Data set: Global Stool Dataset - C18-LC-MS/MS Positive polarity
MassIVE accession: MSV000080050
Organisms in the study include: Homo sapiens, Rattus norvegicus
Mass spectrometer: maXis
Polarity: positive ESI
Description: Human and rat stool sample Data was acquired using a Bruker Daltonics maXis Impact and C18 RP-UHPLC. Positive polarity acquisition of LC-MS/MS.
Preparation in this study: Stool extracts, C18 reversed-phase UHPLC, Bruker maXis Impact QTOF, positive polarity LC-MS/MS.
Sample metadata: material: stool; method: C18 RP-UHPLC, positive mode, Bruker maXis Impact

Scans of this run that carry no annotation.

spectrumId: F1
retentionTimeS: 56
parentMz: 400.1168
masses: [110.0704, 130.0481, 140.0152, 146.0592, 154.0852, 166.0316, 173.0898, 182.0265, 183.0309, 184.0399, 188.0690, 189.0739, 205.0981, 208.0418, 209.0438, 225.0653, 271.0788, 337.0878]
heights: [1780, 1124, 10000, 1642, 931, 3503, 1366, 5415, 1331, 876, 5469, 1324, 1055, 7739, 1359, 1021, 1131, 986]

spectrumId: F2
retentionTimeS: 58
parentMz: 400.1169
masses: [110.0695, 138.0905, 140.0159, 144.0815, 146.0607, 166.0314, 178.1346, 182.0256, 183.0236, 183.1165, 187.1048, 188.0681, 189.0732, 201.0854, 208.0413, 209.0435, 271.0747, 337.0838]
heights: [2040, 1473, 10000, 1461, 3110, 3640, 1436, 6724, 1537, 1537, 1826, 7319, 2065, 2015, 5527, 1486, 2910, 1461]

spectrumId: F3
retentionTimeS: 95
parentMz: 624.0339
masses: [477.9875, 540.0054, 622.0288]
heights: [635, 1504, 10000]

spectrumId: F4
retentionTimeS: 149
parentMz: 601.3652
masses: [152.0575, 175.0373, 175.1177, 185.1601, 187.1083, 197.1263, 215.1018, 227.0992, 229.1166, 244.0953, 257.1584, 300.1863, 312.1573, 328.1829, 370.2429, 403.1819, 422.1328, 601.3660]
heights: [1346, 1497, 1962, 2905, 1710, 1421, 1862, 1333, 1862, 1383, 1484, 1144, 1233, 2201, 1283, 1157, 1144, 10000]

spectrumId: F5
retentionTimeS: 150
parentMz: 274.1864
masses: [80.0718, 98.0694, 105.0690, 110.0743, 120.0774, 129.1017, 134.0699, 135.0862, 136.0754, 139.0897, 211.1246, 212.1330, 227.1161, 255.1137, 256.1130, 257.0904, 258.1950, 271.1747]
heights: [1305, 1771, 1803, 2335, 1997, 3076, 1288, 1288, 3367, 1868, 2817, 1691, 1675, 10000, 3591, 2125, 1578, 1384]

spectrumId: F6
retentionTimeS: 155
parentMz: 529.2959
masses: [136.0730, 143.1165, 155.0809, 167.0765, 169.0997, 187.1067, 189.0723, 212.1018, 213.0869, 217.1157, 230.1118, 235.1157, 286.1425, 286.1760, 297.1927, 314.1463, 315.2029, 327.1304]
heights: [2534, 2944, 2397, 1866, 1593, 10000, 1396, 6177, 1487, 2079, 1775, 1472, 1836, 1654, 1609, 1427, 3020, 1396]

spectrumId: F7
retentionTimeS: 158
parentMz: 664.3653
masses: [147.0418, 169.1323, 171.1096, 195.1110, 199.1112, 217.0860, 244.0874, 245.0801, 274.1404, 294.1815, 298.1682, 327.1284, 371.1913, 372.1945, 391.2335, 412.2082, 620.3391, 664.3665]
heights: [870, 816, 843, 1732, 1070, 1251, 807, 1423, 2520, 1042, 952, 779, 10000, 2756, 1169, 779, 870, 7090]

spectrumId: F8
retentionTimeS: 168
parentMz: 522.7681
masses: [116.0684, 136.0751, 159.1085, 169.0970, 175.1192, 197.0927, 214.1199, 216.0974, 231.1022, 241.0822, 244.0907, 253.1006, 255.1450, 272.1719, 300.1147, 343.1599, 427.1834, 486.3002]
heights: [2155, 2854, 2388, 3967, 2532, 2585, 6016, 5566, 2710, 2549, 3125, 2173, 10000, 6660, 2854, 2800, 2423, 3105]

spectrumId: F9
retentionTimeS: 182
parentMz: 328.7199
masses: [110.0697, 119.0508, 129.1016, 130.0853, 136.0753, 147.1136, 157.0963, 171.1131, 185.0933, 185.1649, 199.1060, 203.1001, 213.1601, 216.1368, 234.1431, 235.1485, 237.1216, 313.1892]
heights: [1683, 1534, 3586, 4141, 5776, 2031, 4539, 1349, 1776, 7207, 1542, 1406, 1534, 3210, 10000, 2202, 1385, 1335]

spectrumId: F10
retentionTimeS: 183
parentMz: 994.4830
masses: [212.1378, 266.1863, 294.1798, 295.1849, 371.1919, 372.1955, 373.1944, 428.1762, 624.2977, 625.2999, 626.3064, 664.3649, 665.3695, 994.4805]
heights: [895, 431, 2661, 530, 10000, 2295, 415, 677, 1685, 1170, 410, 3831, 1508, 2362]

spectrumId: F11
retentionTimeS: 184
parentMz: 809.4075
masses: [155.1170, 182.1293, 183.1122, 189.0874, 200.1397, 204.0854, 211.1020, 217.0788, 218.1491, 228.1344, 229.1194, 268.1286, 273.1548, 329.1806, 394.1701, 418.2268, 546.2745, 809.4018]
heights: [2932, 2578, 2876, 2356, 10000, 2487, 2800, 2820, 3989, 3357, 2449, 2505, 2708, 2412, 4155, 2522, 2969, 2839]

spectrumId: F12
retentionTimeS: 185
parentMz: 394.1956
masses: [110.0725, 120.0803, 126.0900, 129.1014, 136.0747, 138.0901, 148.0649, 163.0875, 166.0875, 183.1110, 185.1636, 188.0732, 201.1228, 216.0869, 240.0859, 244.1647, 279.1335, 300.1100]
heights: [2278, 7017, 2228, 2612, 9014, 3484, 2178, 2178, 3887, 8477, 2328, 2043, 8979, 10000, 4170, 2094, 2698, 3752]
